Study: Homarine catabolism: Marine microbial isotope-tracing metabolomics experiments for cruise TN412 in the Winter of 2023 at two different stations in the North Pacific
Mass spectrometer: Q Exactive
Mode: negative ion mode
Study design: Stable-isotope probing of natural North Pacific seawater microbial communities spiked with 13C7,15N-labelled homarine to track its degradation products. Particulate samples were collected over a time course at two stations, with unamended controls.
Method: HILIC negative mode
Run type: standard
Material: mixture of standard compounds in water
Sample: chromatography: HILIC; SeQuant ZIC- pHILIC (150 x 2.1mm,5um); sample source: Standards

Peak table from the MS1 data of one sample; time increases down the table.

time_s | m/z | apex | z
620 | 392.073 | 1.2e5 | -
620 | 61.004 | 7.8e4 | -
621 | 486.158 | 2.1e5 | 1
621 | 291.067 | 7.7e4 | -
621 | 189.076 | 3.6e4 | -
622 | 806.131 | 4.5e4 | -
623 | 61.017 | 2.1e5 | -
623 | 117.091 | 1.2e5 | -
623 | 61.027 | 8.5e4 | -
624 | 337.906 | 8.3e4 | -
624 | 239.140 | 5.3e4 | -
624 | 282.102 | 5.2e4 | -
624 | 195.051 | 4.6e4 | -
624 | 144.975 | 3.9e4 | -
624 | 124.009 | 2.9e4 | -
626 | 325.114 | 5.8e4 | -
626 | 242.104 | 5.2e4 | -
626 | 347.096 | 4.6e4 | -
626 | 283.629 | 4.4e4 | -
627 | 140.071 | 5.6e4 | -
627 | 114.935 | 4.4e4 | -
628 | 80.916 | 3.2e4 | -
628 | 124.056 | 3.1e4 | -
629 | 339.904 | 6.2e4 | -
629 | 327.984 | 8.2e4 | -
629 | 161.045 | 6.0e4 | -
630 | 289.070 | 1.9e5 | -
630 | 123.988 | 2.9e4 | -
631 | 507.193 | 9.8e4 | -
631 | 155.017 | 6.8e4 | -
631 | 226.959 | 4.2e4 | -
632 | 579.190 | 1.3e5 | -
632 | 430.100 | 1.1e5 | -
632 | 452.082 | 3.7e4 | -
633 | 331.025 | 2.1e5 | -
633 | 215.992 | 8.1e4 | -
633 | 459.139 | 4.6e4 | -
634 | 343.062 | 4.9e4 | -
635 | 79.956 | 1.1e5 | -
635 | 281.964 | 4.0e4 | -
